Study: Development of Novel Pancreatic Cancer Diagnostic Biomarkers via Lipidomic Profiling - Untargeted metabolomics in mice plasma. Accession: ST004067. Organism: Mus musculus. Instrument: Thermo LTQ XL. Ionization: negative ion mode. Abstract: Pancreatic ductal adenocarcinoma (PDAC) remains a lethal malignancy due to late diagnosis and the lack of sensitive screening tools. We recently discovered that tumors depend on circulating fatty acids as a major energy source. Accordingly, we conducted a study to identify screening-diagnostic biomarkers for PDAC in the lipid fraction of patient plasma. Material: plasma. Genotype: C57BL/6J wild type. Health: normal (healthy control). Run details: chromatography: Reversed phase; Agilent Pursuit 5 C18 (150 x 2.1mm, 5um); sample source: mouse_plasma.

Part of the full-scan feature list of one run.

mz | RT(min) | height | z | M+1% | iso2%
856.6 | 8.43 | 4.8e4 | - | - | -
193.0 | 8.44 | 3.6e4 | - | - | -
103.0 | 8.44 | 3.1e4 | - | - | -
201.1 | 8.44 | 2.9e4 | - | - | -
115.3 | 8.48 | 3.2e4 | - | - | -
543.5 | 8.52 | 8.0e4 | - | - | -
115.3 | 8.52 | 5.9e4 | - | - | -
77.2 | 8.52 | 4.3e4 | - | - | -
93.4 | 8.52 | 3.8e4 | - | - | -
609.6 | 8.57 | 3.6e4 | - | - | -
852.6 | 8.57 | 2.8e4 | - | - | -
187.1 | 8.62 | 4.4e4 | - | - | -
229.1 | 8.62 | 3.1e4 | - | - | -
138.0 | 8.65 | 2.8e4 | - | - | -
316.9 | 8.66 | 3.5e4 | - | - | -
249.0 | 8.67 | 6.8e4 | - | - | -
155.0 | 8.67 | 3.1e4 | - | - | -
271.2 | 8.67 | 2.7e4 | - | - | -
181.0 | 8.68 | 5.4e4 | - | - | -
77.2 | 8.68 | 3.3e4 | - | - | -
159.1 | 8.68 | 3.1e4 | - | - | -
285.2 | 8.68 | 3.0e4 | - | - | -
93.4 | 8.68 | 3.0e4 | - | - | -
215.1 | 8.70 | 2.8e4 | - | - | -
113.0 | 8.75 | 3.3e5 | - | - | -
157.0 | 8.75 | 7.1e4 | - | - | -
229.1 | 8.75 | 4.0e4 | - | - | -
139.0 | 8.75 | 3.9e4 | - | - | -
243.2 | 8.75 | 3.3e4 | - | - | -
257.2 | 8.75 | 3.3e4 | - | - | -
127.0 | 8.75 | 3.2e4 | - | - | -
145.1 | 8.75 | 3.1e4 | - | - | -
138.0 | 8.75 | 3.0e4 | - | - | -
173.1 | 8.76 | 6.3e4 | - | - | -
241.1 | 8.76 | 3.6e4 | - | - | -
131.1 | 8.76 | 2.7e4 | - | - | -
159.1 | 8.79 | 2.6e4 | - | - | -
297.2 | 8.79 | 2.5e4 | - | - | -
229.2 | 8.81 | 2.9e4 | - | - | -
77.2 | 8.82 | 2.7e4 | - | - | -
806.6 | 8.90 | 2.7e4 | - | - | -
173.0 | 8.92 | 3.6e5 | - | - | -
160.9 | 8.92 | 4.4e4 | - | - | -
201.1 | 8.92 | 3.4e4 | - | - | -
159.0 | 8.92 | 2.5e4 | - | - | -
153.0 | 8.93 | 2.1e4 | - | - | -
832.6 | 8.94 | 9.1e4 | 1 | 51 | -
250.1 | 8.94 | 8.8e4 | - | - | -
175.0 | 8.95 | 4.3e4 | - | - | -
103.0 | 8.95 | 3.2e4 | - | - | -
111.0 | 8.96 | 5.9e4 | - | - | -
193.0 | 9.00 | 3.9e4 | - | - | -
527.4 | 9.01 | 3.4e4 | - | - | -
93.4 | 9.01 | 2.0e4 | - | - | -
131.1 | 9.09 | 1.9e4 | - | - | -
855.7 | 9.14 | 4.2e4 | - | - | -
138.0 | 9.14 | 2.8e4 | - | - | -
241.1 | 9.14 | 2.6e4 | - | - | -
145.1 | 9.24 | 2.5e4 | - | - | -
229.1 | 9.26 | 3.6e4 | - | - | -
215.1 | 9.27 | 2.7e4 | - | - | -
327.3 | 9.30 | 2.5e4 | - | - | -
229.1 | 9.36 | 3.2e4 | - | - | -
285.2 | 9.39 | 3.5e4 | - | - | -
229.1 | 9.39 | 3.4e4 | - | - | -
327.3 | 9.46 | 2.6e4 | - | - | -
690.6 | 9.47 | 9.2e4 | 1 | 48 | -
313.3 | 9.48 | 3.1e4 | - | - | -
229.1 | 9.57 | 3.3e4 | - | - | -
684.6 | 9.59 | 7.3e4 | - | - | -
527.4 | 9.59 | 6.8e4 | - | - | -
316.9 | 9.65 | 1.2e5 | - | - | -
828.7 | 9.65 | 6.4e4 | - | - | -
113.0 | 9.66 | 4.5e5 | - | - | -
854.7 | 9.66 | 1.1e5 | 1 | 52 | -
710.6 | 9.66 | 7.5e4 | - | - | -
115.3 | 9.66 | 6.4e4 | - | - | -
145.9 | 9.66 | 4.9e4 | - | - | -
139.0 | 9.74 | 6.6e4 | - | - | -
229.1 | 9.75 | 3.7e4 | - | - | -
243.2 | 9.79 | 4.0e4 | - | - | -
327.3 | 9.79 | 3.5e4 | - | - | -
299.3 | 9.81 | 4.2e4 | - | - | -
271.2 | 9.81 | 4.1e4 | - | - | -
187.1 | 9.81 | 3.2e4 | - | - | -
313.3 | 9.82 | 3.4e4 | - | - | -
229.1 | 9.86 | 3.8e4 | - | - | -
201.1 | 9.86 | 3.2e4 | - | - | -
571.5 | 9.90 | 1.5e5 | 1 | 39 | -
257.2 | 9.92 | 4.5e4 | - | - | -
285.2 | 9.92 | 4.4e4 | - | - | -
341.3 | 9.92 | 2.9e4 | - | - | -
384.9 | 9.94 | 3.6e4 | - | - | -
229.2 | 9.95 | 3.7e4 | - | - | -
155.0 | 10.08 | 6.2e4 | - | - | -
103.0 | 10.09 | 3.4e4 | - | - | -
249.0 | 10.11 | 2.1e5 | - | - | -
181.0 | 10.11 | 1.1e5 | - | - | -
111.0 | 10.27 | 4.2e4 | - | - | -
171.0 | 10.32 | 1.7e4 | - | - | -
858.7 | 10.33 | 4.5e4 | - | - | -
831.7 | 10.33 | 2.0e4 | - | - | -
115.3 | 10.35 | 2.4e4 | - | - | -
857.7 | 10.37 | 9.1e4 | - | - | -
187.1 | 10.37 | 3.9e4 | - | - | -
77.2 | 10.37 | 2.5e4 | - | - | -
669.6 | 10.37 | 2.5e4 | - | - | -
93.4 | 10.37 | 2.2e4 | - | - | -
842.7 | 10.38 | 2.0e4 | - | - | -
698.6 | 10.42 | 8.3e4 | 1 | 45 | -
641.6 | 10.49 | 6.5e4 | - | - | -
115.3 | 10.50 | 4.2e4 | - | - | -
145.9 | 10.50 | 3.5e4 | - | - | -
313.3 | 10.50 | 3.0e4 | - | - | -
77.2 | 10.50 | 2.9e4 | - | - | -
327.3 | 10.50 | 2.8e4 | - | - | -
201.1 | 10.51 | 2.9e4 | - | - | -
229.1 | 10.52 | 3.6e4 | - | - | -
285.2 | 10.55 | 4.0e4 | - | - | -
187.1 | 10.55 | 3.8e4 | - | - | -
229.1 | 10.55 | 3.7e4 | - | - | -
299.3 | 10.55 | 3.5e4 | - | - | -
271.2 | 10.55 | 3.4e4 | - | - | -
693.6 | 10.64 | 1.3e5 | - | - | -
666.6 | 10.64 | 1.2e5 | 1 | 43 | -
169.0 | 10.64 | 7.8e4 | - | - | -
692.6 | 10.75 | 2.7e5 | - | - | -
682.6 | 10.75 | 6.0e4 | - | - | -
145.9 | 10.83 | 2.6e4 | - | - | -
271.2 | 10.86 | 3.1e4 | - | - | -
327.3 | 10.86 | 2.8e4 | - | - | -
145.9 | 11.04 | 2.2e4 | - | - | -
201.1 | 11.07 | 2.0e4 | - | - | -
299.3 | 11.15 | 3.2e4 | - | - | -
313.3 | 11.15 | 3.0e4 | - | - | -
145.9 | 11.26 | 2.5e4 | - | - | -
712.6 | 11.39 | 8.2e4 | 1 | 48 | -
229.1 | 11.39 | 3.4e4 | - | - | -
145.9 | 11.41 | 2.3e4 | - | - | -
201.1 | 11.46 | 2.5e4 | - | - | -
680.6 | 11.66 | 1.1e5 | 1 | 47 | -
670.6 | 11.66 | 3.2e4 | - | - | -
599.5 | 11.74 | 2.4e5 | 1 | 37 | -
271.2 | 11.88 | 2.9e4 | - | - | -
141.0 | 11.88 | 2.6e4 | - | - | -
299.3 | 11.95 | 2.7e4 | - | - | -
229.1 | 12.08 | 3.3e4 | - | - | -
115.3 | 12.21 | 4.3e4 | - | - | -
306.9 | 12.21 | 3.9e4 | - | - | -
187.0 | 12.21 | 3.5e4 | - | - | -
127.0 | 12.21 | 2.6e4 | - | - | -
157.0 | 12.22 | 6.9e4 | - | - | -
175.0 | 12.22 | 3.2e4 | - | - | -
229.2 | 12.22 | 3.2e4 | - | - | -
138.0 | 12.23 | 2.5e4 | - | - | -
271.2 | 12.33 | 2.8e4 | - | - | -
201.1 | 12.33 | 2.8e4 | - | - | -
187.1 | 12.36 | 3.1e4 | - | - | -
613.5 | 12.39 | 3.7e4 | - | - | -
229.2 | 12.40 | 3.1e4 | - | - | -
299.3 | 12.40 | 3.0e4 | - | - | -
127.0 | 12.40 | 2.7e4 | - | - | -
669.6 | 12.54 | 4.7e4 | - | - | -
145.9 | 12.54 | 3.4e4 | - | - | -
141.0 | 12.64 | 2.2e4 | - | - | -
695.6 | 12.75 | 1.1e5 | - | - | -
684.6 | 12.75 | 6.8e4 | - | - | -
145.9 | 12.75 | 3.2e4 | - | - | -
694.6 | 12.78 | 2.6e5 | - | - | -
243.2 | 12.91 | 2.5e4 | - | - | -
229.1 | 12.98 | 2.5e4 | - | - | -
285.2 | 13.09 | 3.2e4 | - | - | -
229.1 | 13.10 | 2.7e4 | - | - | -
271.2 | 13.22 | 3.1e4 | - | - | -
257.2 | 13.24 | 3.0e4 | - | - | -
115.3 | 13.46 | 3.0e4 | - | - | -
146.0 | 13.46 | 2.4e4 | - | - | -
313.3 | 13.47 | 2.6e4 | - | - | -
229.1 | 13.47 | 2.5e4 | - | - | -
327.3 | 13.54 | 2.1e4 | - | - | -
299.3 | 13.74 | 3.1e4 | - | - | -
187.0 | 13.83 | 2.1e4 | - | - | -
327.3 | 13.86 | 1.9e4 | - | - | -
229.1 | 14.00 | 2.4e4 | - | - | -
627.6 | 14.18 | 1.2e5 | 1 | 42 | -
173.1 | 14.19 | 3.0e4 | - | - | -
313.3 | 14.20 | 2.5e4 | - | - | -
243.2 | 14.24 | 2.5e4 | - | - | -
187.0 | 14.37 | 2.1e4 | - | - | -
313.3 | 14.46 | 2.6e4 | - | - | -
271.2 | 14.62 | 2.6e4 | - | - | -
452.9 | 14.62 | 2.3e4 | - | - | -
115.3 | 14.63 | 2.3e4 | - | - | -
452.9 | 14.82 | 2.9e4 | - | - | -
173.1 | 15.06 | 2.5e4 | - | - | -
187.0 | 15.09 | 2.1e4 | - | - | -
271.2 | 15.15 | 2.4e4 | - | - | -
452.9 | 15.22 | 2.3e4 | - | - | -
187.0 | 15.34 | 1.9e4 | - | - | -
173.1 | 15.35 | 2.9e4 | - | - | -
243.2 | 15.35 | 2.2e4 | - | - | -
115.3 | 15.36 | 2.7e4 | - | - | -
452.9 | 15.37 | 3.1e4 | - | - | -
313.3 | 15.57 | 2.5e4 | - | - | -
115.3 | 15.68 | 2.7e4 | - | - | -
173.1 | 15.70 | 2.7e4 | - | - | -
271.2 | 15.79 | 2.5e4 | - | - | -
187.0 | 15.86 | 1.9e4 | - | - | -
243.2 | 16.02 | 2.1e4 | - | - | -
187.0 | 16.10 | 2.0e4 | - | - | -
452.9 | 16.19 | 2.5e4 | - | - | -
173.1 | 16.25 | 2.6e4 | - | - | -
243.0 | 16.26 | 3.0e4 | - | - | -
299.3 | 16.39 | 2.2e4 | - | - | -
115.3 | 16.41 | 2.3e4 | - | - | -
243.2 | 16.42 | 2.2e4 | - | - | -
173.1 | 16.58 | 2.6e4 | - | - | -
173.1 | 16.72 | 2.5e4 | - | - | -
257.2 | 16.82 | 2.8e4 | - | - | -
243.2 | 16.96 | 2.3e4 | - | - | -
139.0 | 17.06 | 1.2e5 | - | - | -
97.0 | 17.06 | 3.8e4 | - | - | -
229.1 | 17.21 | 2.7e4 | - | - | -
219.0 | 17.26 | 3.0e4 | - | - | -
238.9 | 17.44 | 8.5e4 | - | - | -
103.0 | 17.44 | 7.2e4 | - | - | -
306.9 | 17.44 | 6.9e4 | - | - | -
130.0 | 17.44 | 5.1e4 | - | - | -
452.9 | 17.47 | 1.0e5 | - | - | -
250.0 | 17.48 | 4.5e4 | - | - | -
384.9 | 17.49 | 2.7e5 | - | - | -
159.0 | 17.53 | 1.0e5 | - | - | -
129.0 | 17.54 | 1.2e5 | - | - | -
113.0 | 17.56 | 1.8e6 | - | - | -
249.0 | 17.56 | 1.1e6 | - | - | -
316.9 | 17.56 | 7.0e5 | - | - | -
181.0 | 17.56 | 5.6e5 | - | - | -
155.0 | 17.56 | 3.4e5 | - | - | -
310.9 | 17.64 | 1.9e5 | - | - | -
295.0 | 17.64 | 1.0e5 | - | - | -
269.0 | 17.64 | 7.3e4 | - | - | -
242.9 | 17.65 | 4.3e5 | - | - | -
159.0 | 17.65 | 3.4e5 | - | - | -
227.0 | 17.65 | 2.3e5 | - | - | -
378.9 | 17.65 | 1.3e5 | - | - | -
175.0 | 17.72 | 1.7e6 | - | - | -
159.0 | 17.72 | 5.1e5 | 1 | 13 | -
161.0 | 17.72 | 2.9e5 | - | - | -
189.0 | 17.72 | 2.9e5 | - | - | -
173.0 | 17.72 | 9.0e4 | - | - | -
145.0 | 17.72 | 8.2e4 | - | - | -
139.0 | 17.72 | 6.9e4 | - | - | -
278.9 | 17.72 | 6.4e4 | - | - | -
147.0 | 17.72 | 5.9e4 | - | - | -
304.9 | 17.73 | 3.9e5 | - | - | -
288.9 | 17.73 | 2.6e5 | - | - | -
262.9 | 17.73 | 1.2e5 | - | - | -
164.9 | 17.73 | 1.1e5 | - | - | -
131.0 | 17.75 | 6.0e4 | - | - | -
130.0 | 17.83 | 4.0e4 | - | - | -
229.0 | 18.56 | 2.5e4 | - | - | -
378.9 | 19.11 | 3.2e4 | - | - | -
254.9 | 19.35 | 2.6e4 | - | - | -
254.9 | 19.54 | 2.9e4 | - | - | -
130.0 | 19.64 | 2.6e4 | - | - | -
238.9 | 19.71 | 2.9e4 | - | - | -
184.9 | 19.71 | 2.7e4 | - | - | -
238.9 | 19.84 | 2.9e4 | - | - | -
130.0 | 19.84 | 2.8e4 | - | - | -
